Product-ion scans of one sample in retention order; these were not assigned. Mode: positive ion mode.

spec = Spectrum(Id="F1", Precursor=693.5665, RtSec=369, data=[(309.2630, 3), (310.2674, 1), (325.2590, 1), (326.2636, 1), (575.4645, 1), (690.5334, 1), (691.3693, 8), (691.5539, 4), (693.5661, 100)])

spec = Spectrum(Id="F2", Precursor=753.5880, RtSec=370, data=[(281.2308, 4), (282.2329, 3), (283.2365, 1), (344.2296, 1), (511.3600, 1), (611.4465, 1), (639.4791, 2), (640.4800, 1), (653.4954, 3), (654.4935, 1), (667.5158, 2), (668.5148, 1), (677.4798, 4), (678.4807, 1), (681.5287, 1), (750.6061, 1), (751.5775, 2), (753.5884, 100)])

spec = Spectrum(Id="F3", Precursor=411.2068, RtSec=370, data=[(89.0134, 3), (119.0477, 3), (123.0046, 3), (123.0417, 4), (124.0500, 2), (142.9047, 66), (144.9010, 3), (160.9137, 5), (181.0555, 4), (197.0550, 2), (205.0924, 2), (209.0550, 2), (235.0728, 3), (321.1527, 2), (331.2406, 2), (409.2059, 4), (409.2581, 2), (411.2074, 100)])

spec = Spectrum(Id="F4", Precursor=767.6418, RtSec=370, data=[(102.0866, 1), (284.2517, 1), (311.2792, 1), (312.2838, 1), (473.3367, 1), (555.3451, 1), (765.4259, 1), (765.5195, 1), (765.5873, 2), (767.6414, 100)])

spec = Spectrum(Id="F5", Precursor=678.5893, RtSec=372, data=[(89.0160, 1), (133.0496, 1), (227.1783, 15), (228.1799, 2), (255.2119, 100), (256.2149, 19), (257.2184, 2), (283.2438, 2), (678.5881, 4)])

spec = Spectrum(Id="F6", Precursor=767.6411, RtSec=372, data=[(283.2462, 1), (311.2782, 1), (312.2833, 1), (455.2376, 1), (765.4191, 1), (765.5896, 2), (767.6411, 100)])

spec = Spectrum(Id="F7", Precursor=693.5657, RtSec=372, data=[(113.0926, 1), (255.2117, 1), (268.2459, 1), (297.2627, 2), (309.2640, 6), (310.2654, 2), (326.2622, 1), (399.2686, 1), (575.4656, 1), (690.5383, 2), (691.3699, 11), (691.4936, 2), (691.5531, 7), (693.5659, 100)])

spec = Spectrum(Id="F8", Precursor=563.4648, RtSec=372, data=[(135.0819, 2), (153.0220, 10), (181.0205, 7), (181.0957, 2), (191.0792, 8), (209.0922, 100), (210.0959, 15), (211.0994, 2), (219.0778, 5), (237.0901, 70), (238.0925, 10), (239.0945, 3), (282.2640, 3), (293.1555, 3), (353.2930, 3), (561.3915, 6), (561.4459, 7), (563.4621, 41)])

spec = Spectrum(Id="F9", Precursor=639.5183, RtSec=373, data=[(113.0296, 1), (133.0515, 1), (211.0730, 1), (238.0935, 1), (245.1659, 1), (325.2593, 1), (455.2330, 1), (471.3599, 1), (559.4144, 3), (560.4219, 1), (601.4670, 1), (603.4904, 4), (604.4998, 1), (605.5126, 1), (636.5252, 4), (637.3727, 1), (637.5117, 9), (639.5187, 100)])

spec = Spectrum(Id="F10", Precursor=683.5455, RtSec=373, data=[(255.2108, 1), (256.2148, 1), (281.2283, 1), (296.2810, 1), (325.2586, 2), (455.2357, 1), (495.2584, 1), (551.3227, 1), (589.4284, 1), (603.4421, 1), (647.5244, 1), (649.5436, 2), (650.5416, 1), (679.5845, 1), (680.5453, 2), (681.4084, 1), (681.5578, 4), (683.5444, 100)])

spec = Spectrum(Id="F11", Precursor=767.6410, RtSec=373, data=[(102.0857, 1), (283.2470, 1), (284.2462, 1), (311.2766, 1), (312.2819, 1), (353.2865, 1), (455.2345, 1), (473.3410, 1), (555.3498, 1), (765.4174, 1), (765.5470, 1), (765.5974, 1), (767.6412, 100)])

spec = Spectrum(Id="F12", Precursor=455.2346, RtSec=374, data=[(123.0048, 1), (123.0446, 1), (124.0520, 1), (142.9048, 23), (144.9019, 1), (160.9178, 1), (353.2867, 1), (375.2748, 4), (376.2757, 1), (455.2350, 100)])

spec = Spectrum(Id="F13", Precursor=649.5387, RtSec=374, data=[(215.1024, 1), (237.0891, 1), (255.2124, 1), (269.2302, 1), (289.1746, 1), (299.2049, 1), (303.1657, 1), (309.2624, 1), (327.2433, 1), (355.2359, 1), (539.3909, 1), (614.4818, 2), (615.4921, 1), (646.5141, 3), (647.3429, 6), (647.4664, 2), (647.5244, 8), (649.5381, 100)])

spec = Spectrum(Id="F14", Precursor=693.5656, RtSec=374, data=[(109.0597, 1), (123.0009, 1), (123.0434, 1), (199.1069, 2), (269.2339, 1), (281.2298, 2), (289.1776, 1), (297.2630, 2), (309.2636, 5), (310.2630, 1), (326.2601, 1), (327.2668, 1), (341.2563, 1), (579.3584, 1), (690.5289, 1), (691.3735, 7), (691.5549, 10), (693.5656, 100)])

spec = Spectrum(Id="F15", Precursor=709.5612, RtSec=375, data=[(281.2314, 2), (282.2323, 1), (283.2356, 1), (467.3253, 1), (567.4226, 1), (595.4496, 1), (609.4683, 2), (610.4727, 1), (623.4869, 2), (633.4561, 2), (637.5023, 1), (649.5391, 2), (650.5429, 1), (707.5521, 1), (707.5846, 1), (709.5615, 100)])

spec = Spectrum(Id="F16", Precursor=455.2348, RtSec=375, data=[(123.0418, 1), (124.0498, 1), (142.9043, 21), (144.8987, 1), (160.9167, 1), (237.0876, 1), (375.2740, 5), (376.2768, 1), (455.2345, 100)])

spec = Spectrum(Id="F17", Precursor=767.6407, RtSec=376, data=[(102.0856, 1), (283.2412, 1), (311.2763, 1), (312.2817, 1), (455.2342, 2), (473.3421, 1), (555.3521, 1), (691.4985, 1), (764.5916, 1), (765.4139, 1), (765.5929, 2), (767.6414, 100)])

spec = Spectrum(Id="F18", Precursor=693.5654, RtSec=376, data=[(95.0439, 1), (139.0407, 1), (144.0147, 1), (197.1332, 1), (269.2274, 2), (281.2235, 4), (282.2666, 1), (297.2646, 11), (298.2639, 1), (309.2631, 5), (310.2630, 2), (327.2643, 1), (455.2340, 2), (690.5331, 2), (691.3724, 11), (691.4539, 2), (691.5858, 18), (693.5661, 100)])

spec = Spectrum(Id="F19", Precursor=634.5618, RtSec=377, data=[(133.0511, 1), (227.1779, 11), (228.1819, 2), (255.2119, 100), (256.2151, 18), (257.2185, 2), (423.2627, 1)])

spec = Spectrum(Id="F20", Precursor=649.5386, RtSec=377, data=[(255.2121, 1), (309.2628, 3), (310.2659, 1), (646.5167, 1), (647.3437, 1), (647.5331, 2), (649.5386, 100)])

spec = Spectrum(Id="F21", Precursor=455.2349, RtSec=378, data=[(123.0060, 1), (123.0414, 1), (124.0489, 1), (142.9050, 19), (144.9019, 1), (160.9171, 1), (237.0850, 1), (355.2910, 1), (375.2765, 4), (455.2350, 100)])

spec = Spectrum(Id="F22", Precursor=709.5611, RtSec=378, data=[(197.0490, 1), (255.2105, 2), (281.2299, 2), (439.2969, 1), (455.2348, 2), (467.3280, 2), (481.3494, 1), (509.3783, 1), (553.4037, 3), (581.4333, 2), (595.4537, 6), (596.4600, 1), (633.4492, 4), (649.5379, 4), (650.5380, 1), (706.5836, 2), (707.5524, 3), (709.5616, 100)])

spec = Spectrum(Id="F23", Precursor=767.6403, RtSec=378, data=[(102.0864, 2), (103.0004, 1), (105.0288, 1), (108.0414, 1), (177.0970, 1), (209.1131, 1), (283.2451, 1), (311.2798, 1), (312.2791, 1), (353.2908, 1), (455.2358, 3), (473.3336, 1), (691.4990, 2), (764.6130, 2), (765.4218, 2), (765.5319, 2), (765.5995, 4), (767.6406, 100)])

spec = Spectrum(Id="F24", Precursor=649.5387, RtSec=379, data=[(255.2122, 1), (309.2636, 5), (310.2648, 1), (646.5022, 1), (647.3498, 2), (647.5244, 4), (649.5393, 100)])

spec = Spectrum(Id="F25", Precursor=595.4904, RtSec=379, data=[(122.0590, 2), (124.0489, 2), (282.2633, 3), (297.2651, 1), (310.3003, 1), (311.2999, 1), (397.3177, 4), (398.3338, 1), (515.3930, 1), (592.5032, 1), (593.4697, 1), (595.4899, 100)])

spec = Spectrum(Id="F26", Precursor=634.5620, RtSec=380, data=[(124.0511, 1), (133.0510, 3), (177.0817, 1), (199.1458, 2), (227.1774, 20), (228.1826, 3), (255.2110, 100), (256.2149, 16), (257.2195, 2), (283.2475, 3), (292.1517, 1), (311.2743, 1), (397.3204, 1), (423.2587, 4), (631.4904, 2), (632.4517, 1)])

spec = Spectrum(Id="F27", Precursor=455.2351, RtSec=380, data=[(89.0182, 1), (123.0415, 1), (123.0828, 1), (124.0486, 2), (139.0346, 1), (142.9048, 18), (151.0651, 2), (160.9149, 1), (197.0549, 1), (355.3019, 1), (367.1787, 1), (371.1547, 1), (375.2736, 5), (376.2781, 1), (455.2346, 100)])

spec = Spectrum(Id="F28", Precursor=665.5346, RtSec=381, data=[(281.2294, 1), (282.2337, 1), (423.3044, 1), (439.1964, 1), (495.2599, 2), (496.2668, 1), (551.3246, 1), (552.3329, 1), (593.4752, 1), (605.5127, 2), (607.3925, 1), (663.5234, 1), (665.5342, 100)])

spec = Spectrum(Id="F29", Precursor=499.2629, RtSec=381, data=[(123.0035, 1), (142.9046, 11), (160.9192, 1), (399.3257, 1), (419.3009, 3), (420.3037, 1), (497.2737, 1), (499.2629, 100)])

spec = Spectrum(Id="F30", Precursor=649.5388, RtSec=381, data=[(83.0414, 1), (199.1075, 1), (269.2257, 1), (281.2290, 1), (282.2295, 1), (297.2633, 1), (309.2628, 3), (397.3192, 1), (398.3192, 1), (441.3473, 1), (442.3470, 1), (499.2620, 1), (500.2650, 1), (573.4335, 1), (646.5214, 1), (647.3437, 2), (647.5268, 6), (649.5388, 100)])

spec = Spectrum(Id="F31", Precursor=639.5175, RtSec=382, data=[(124.0489, 5), (165.0826, 2), (166.0645, 2), (209.0538, 2), (255.2166, 2), (281.2297, 32), (282.2614, 6), (283.2612, 2), (296.2815, 3), (325.2598, 3), (397.3202, 6), (398.3362, 2), (441.3482, 8), (605.5189, 3), (636.5236, 8), (637.3967, 3), (637.5028, 12), (639.5175, 100)])

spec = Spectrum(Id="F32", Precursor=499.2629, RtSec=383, data=[(142.9044, 11), (160.9189, 1), (419.3004, 3), (420.3051, 1), (497.2727, 1), (499.2629, 100)])

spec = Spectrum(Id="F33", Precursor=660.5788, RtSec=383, data=[(186.0864, 5), (217.1698, 2), (253.1957, 7), (281.2294, 100), (282.2332, 20), (297.2212, 7), (383.1302, 2), (397.3217, 6), (439.1968, 7), (441.3521, 3), (495.2603, 22), (496.2624, 6), (551.3255, 15), (552.3318, 5), (607.3865, 7), (621.5027, 2), (657.5065, 7), (658.5063, 4)])

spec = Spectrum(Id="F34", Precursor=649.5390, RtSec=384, data=[(255.2101, 2), (281.2282, 5), (282.2340, 2), (297.2636, 3), (311.1256, 1), (397.3203, 4), (441.3479, 8), (442.3491, 2), (481.2446, 1), (485.3727, 4), (499.2612, 5), (573.4420, 1), (646.5178, 2), (647.3429, 4), (647.4641, 1), (647.5220, 8), (647.5534, 7), (649.5389, 100)])

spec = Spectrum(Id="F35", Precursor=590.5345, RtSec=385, data=[(227.1779, 12), (228.1808, 2), (255.2118, 100), (256.2152, 17), (257.2179, 1), (283.2459, 1), (397.3196, 1), (587.3192, 4), (588.3221, 2)])

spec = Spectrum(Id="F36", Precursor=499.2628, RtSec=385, data=[(85.0564, 1), (89.0154, 2), (123.0028, 1), (133.0507, 2), (142.9040, 11), (144.8995, 1), (160.9141, 1), (195.0965, 2), (375.2742, 1), (379.3072, 1), (395.2979, 1), (397.3178, 1), (419.3035, 3), (419.3528, 1), (420.3059, 1), (456.2355, 1), (497.2694, 1), (499.2638, 100)])

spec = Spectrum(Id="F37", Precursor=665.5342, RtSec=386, data=[(296.2782, 2), (423.2969, 3), (439.1958, 4), (441.3491, 6), (485.3721, 3), (495.2622, 13), (496.2641, 4), (509.3753, 4), (537.4095, 3), (551.3263, 7), (551.4229, 4), (605.5101, 9), (606.5156, 3), (607.3882, 4), (663.4672, 2), (663.5226, 4), (663.5873, 3), (665.5344, 100)])

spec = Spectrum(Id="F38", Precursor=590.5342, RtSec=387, data=[(89.0169, 1), (97.0584, 1), (133.0494, 1), (199.1424, 2), (227.1773, 18), (255.2116, 100), (256.2148, 16), (257.2192, 1), (283.2448, 6), (333.2303, 1), (397.3183, 2), (441.3474, 10), (442.3528, 2), (467.3659, 4), (468.3697, 2), (587.3185, 60), (587.4618, 2), (588.3228, 33)])

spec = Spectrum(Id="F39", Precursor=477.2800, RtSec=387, data=[(89.0171, 1), (123.0040, 1), (123.0416, 1), (147.0833, 1), (165.0227, 1), (251.0262, 17), (252.0297, 2), (307.0947, 15), (308.0977, 3), (363.1609, 14), (364.1656, 3), (397.3195, 100), (398.3233, 28), (399.3249, 2), (474.3418, 2), (475.2632, 1), (475.3452, 2), (477.2794, 1)])

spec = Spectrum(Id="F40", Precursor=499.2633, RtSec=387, data=[(89.0160, 4), (113.0954, 1), (124.0492, 2), (133.0514, 5), (142.9041, 11), (151.0607, 1), (160.9170, 1), (177.0811, 2), (181.0588, 1), (183.0325, 1), (195.0960, 6), (325.1464, 1), (379.3050, 1), (419.3032, 4), (419.3639, 3), (441.2068, 2), (497.2744, 3), (499.2635, 100)])

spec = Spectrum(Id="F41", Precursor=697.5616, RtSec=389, data=[(269.2271, 1), (270.2307, 1), (271.2373, 1), (485.3764, 2), (529.4061, 3), (530.4049, 1), (573.4319, 1), (617.4600, 11), (618.4628, 4), (619.4678, 1), (663.5823, 1), (693.5660, 1), (694.5681, 11), (695.5806, 11), (696.0257, 1), (697.5618, 100)])

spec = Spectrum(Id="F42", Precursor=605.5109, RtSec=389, data=[(89.0159, 3), (133.0504, 6), (177.0828, 2), (225.2310, 1), (239.1283, 2), (283.1582, 2), (309.2650, 4), (397.3181, 1), (441.3464, 9), (463.3950, 1), (485.3800, 3), (507.4240, 2), (529.4045, 91), (530.4055, 7), (603.3035, 3), (603.4953, 4), (605.5115, 100)])

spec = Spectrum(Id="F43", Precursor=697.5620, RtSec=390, data=[(83.0154, 1), (270.2342, 1), (283.2445, 1), (311.2803, 2), (485.3748, 5), (486.3855, 2), (529.4034, 10), (530.4072, 2), (573.4343, 3), (617.4607, 40), (618.4636, 15), (619.4690, 3), (663.5956, 1), (693.5690, 3), (694.5703, 23), (695.5799, 24), (696.0284, 2), (697.5617, 100)])

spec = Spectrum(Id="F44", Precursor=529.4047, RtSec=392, data=[(89.0146, 1), (123.0795, 1), (209.0513, 1), (227.1773, 3), (228.1803, 1), (255.2117, 42), (256.2155, 9), (257.2181, 1), (283.2491, 1), (363.1590, 1), (527.2792, 2), (527.3902, 1), (529.4046, 100)])

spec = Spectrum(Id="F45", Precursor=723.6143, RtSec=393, data=[(284.2498, 1), (312.2813, 1), (495.2607, 3), (496.2611, 1), (529.4054, 1), (551.3262, 3), (552.3316, 1), (607.3926, 2), (608.3951, 1), (663.4634, 1), (664.4606, 1), (685.4417, 3), (686.4401, 1), (720.4062, 8), (720.5759, 1), (721.4042, 6), (721.5879, 2), (723.6140, 100)])

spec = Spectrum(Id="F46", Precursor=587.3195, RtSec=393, data=[(89.0156, 2), (123.0037, 1), (133.0488, 2), (142.9051, 2), (177.0846, 1), (227.1780, 5), (255.2119, 37), (256.2150, 5), (283.2401, 1), (309.2635, 2), (325.2634, 1), (326.2651, 1), (467.3678, 6), (468.3662, 1), (483.3637, 1), (507.3632, 1), (508.3633, 1), (587.3194, 100)])

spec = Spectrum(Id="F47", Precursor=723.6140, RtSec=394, data=[(439.1944, 1), (495.2621, 3), (496.2624, 1), (529.4098, 1), (551.3266, 4), (552.3314, 1), (607.3942, 3), (608.3911, 1), (663.4547, 2), (664.4598, 1), (685.4376, 3), (686.4420, 1), (720.4052, 9), (720.5754, 1), (721.4033, 4), (721.5807, 1), (723.6141, 100)])

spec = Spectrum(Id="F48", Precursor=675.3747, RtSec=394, data=[(133.0481, 1), (144.0140, 1), (269.2262, 1), (279.2185, 1), (283.2462, 1), (311.2766, 1), (485.3731, 1), (529.4108, 1), (555.4227, 4), (556.4255, 1), (595.4116, 1), (672.5256, 1), (673.5336, 1), (673.5712, 1), (675.3735, 100)])

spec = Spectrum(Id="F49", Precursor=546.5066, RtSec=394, data=[(227.1771, 11), (228.1815, 2), (255.2117, 100), (256.2152, 17), (257.2185, 1), (283.2473, 3), (543.2913, 3), (544.2949, 2)])

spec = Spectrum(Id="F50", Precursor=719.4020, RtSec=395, data=[(283.2453, 33), (284.2483, 7), (285.2516, 1), (311.2797, 37), (312.2829, 9), (313.2860, 1), (339.3149, 1), (495.2612, 9), (496.2695, 2), (551.3226, 8), (552.3287, 2), (599.4488, 2), (607.3889, 7), (608.3922, 2), (631.3450, 1), (663.4573, 4), (664.4610, 2), (719.4008, 100)])

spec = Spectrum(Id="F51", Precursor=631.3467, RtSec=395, data=[(123.0089, 1), (123.0460, 1), (133.0544, 1), (269.2285, 9), (270.2326, 3), (309.2643, 1), (485.3788, 1), (511.3942, 6), (512.3994, 1), (551.3865, 1), (629.3450, 1), (629.3942, 1), (629.4910, 1), (631.3466, 100)])

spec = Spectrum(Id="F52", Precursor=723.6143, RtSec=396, data=[(439.1962, 2), (440.1995, 1), (495.2616, 12), (496.2649, 4), (551.3270, 13), (552.3299, 5), (553.3323, 1), (607.3904, 11), (608.3951, 5), (609.4003, 1), (663.4550, 5), (664.4596, 3), (665.4618, 1), (685.4379, 16), (686.4423, 5), (720.4065, 7), (721.4039, 4), (723.6141, 100)])

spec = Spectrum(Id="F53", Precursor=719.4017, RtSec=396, data=[(133.0497, 1), (283.2461, 36), (284.2501, 8), (311.2789, 37), (312.2830, 9), (439.1963, 7), (440.1987, 2), (495.2616, 42), (496.2645, 8), (551.3261, 49), (552.3302, 12), (599.4485, 2), (607.3907, 43), (608.3950, 12), (663.4551, 24), (664.4578, 9), (717.5709, 2), (719.4012, 100)])

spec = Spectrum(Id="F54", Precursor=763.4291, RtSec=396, data=[(102.0868, 13), (311.2817, 1), (495.2620, 3), (496.2632, 1), (551.3282, 3), (552.3315, 1), (607.3915, 3), (608.3947, 2), (643.4778, 2), (661.4863, 2), (662.4915, 1), (663.4629, 2), (663.4883, 2), (664.4572, 1), (760.5836, 3), (761.4657, 8), (761.5896, 2), (763.4291, 100)])

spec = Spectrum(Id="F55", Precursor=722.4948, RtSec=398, data=[(439.1953, 16), (440.1999, 4), (495.2610, 85), (496.2653, 28), (497.2683, 4), (551.3259, 96), (552.3299, 37), (553.3330, 6), (607.3909, 87), (608.3936, 35), (609.3977, 7), (663.4553, 50), (664.4584, 24), (665.4612, 5), (685.4379, 100), (686.4416, 21), (719.4016, 9), (720.4066, 4)])

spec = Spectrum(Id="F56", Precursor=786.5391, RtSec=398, data=[(122.0590, 100), (123.0613, 10), (124.0497, 63), (125.0525, 4), (127.0863, 2), (439.1972, 3), (495.2617, 22), (496.2667, 7), (551.3261, 30), (552.3298, 10), (607.3926, 28), (608.3941, 12), (609.3994, 2), (663.4558, 21), (664.4602, 10), (665.4622, 2), (705.5151, 7), (706.5204, 3)])

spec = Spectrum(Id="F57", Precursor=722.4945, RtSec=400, data=[(383.1284, 2), (439.1958, 14), (440.1989, 4), (495.2610, 76), (496.2641, 24), (497.2694, 4), (551.3265, 87), (552.3290, 30), (553.3318, 6), (607.3906, 75), (608.3940, 30), (609.3983, 6), (663.4548, 45), (664.4581, 21), (665.4642, 4), (685.4376, 100), (686.4404, 21), (719.4035, 2)])

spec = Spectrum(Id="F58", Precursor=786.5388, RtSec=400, data=[(122.0587, 100), (123.0615, 11), (124.0495, 66), (125.0525, 6), (127.0864, 2), (439.1961, 4), (495.2611, 24), (496.2629, 8), (551.3261, 31), (552.3277, 10), (553.3362, 2), (607.3921, 28), (608.3933, 11), (609.3966, 2), (663.4547, 20), (664.4580, 8), (705.5182, 4), (706.5148, 2)])

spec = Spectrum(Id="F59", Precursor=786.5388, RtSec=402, data=[(122.0586, 100), (123.0615, 9), (124.0495, 40), (125.0513, 2), (127.0867, 2), (439.1896, 2), (495.2608, 14), (496.2665, 4), (551.3255, 17), (552.3287, 7), (553.3345, 2), (607.3919, 16), (608.3939, 7), (609.3951, 2), (663.4563, 11), (664.4602, 5), (705.5128, 4), (706.5199, 2)])

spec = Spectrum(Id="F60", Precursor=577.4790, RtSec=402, data=[(102.0881, 1), (123.0057, 1), (125.0541, 1), (163.0415, 1), (247.2211, 1), (282.2650, 2), (283.0952, 1), (323.2428, 1), (574.4348, 2), (574.4838, 1), (575.2963, 1), (575.4654, 3), (577.4783, 100)])

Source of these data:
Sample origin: Pseudo-nitzschia multistriata
MS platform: impact HD
Extract: methanol; C18 solid phase extraction
Material: culture supernatant (exometabolome)
Project: Pseudo-nitzschia multistriata
Keywords: Pseudo-nitzschia, Natural Products, Endometabolome, Exometabolome
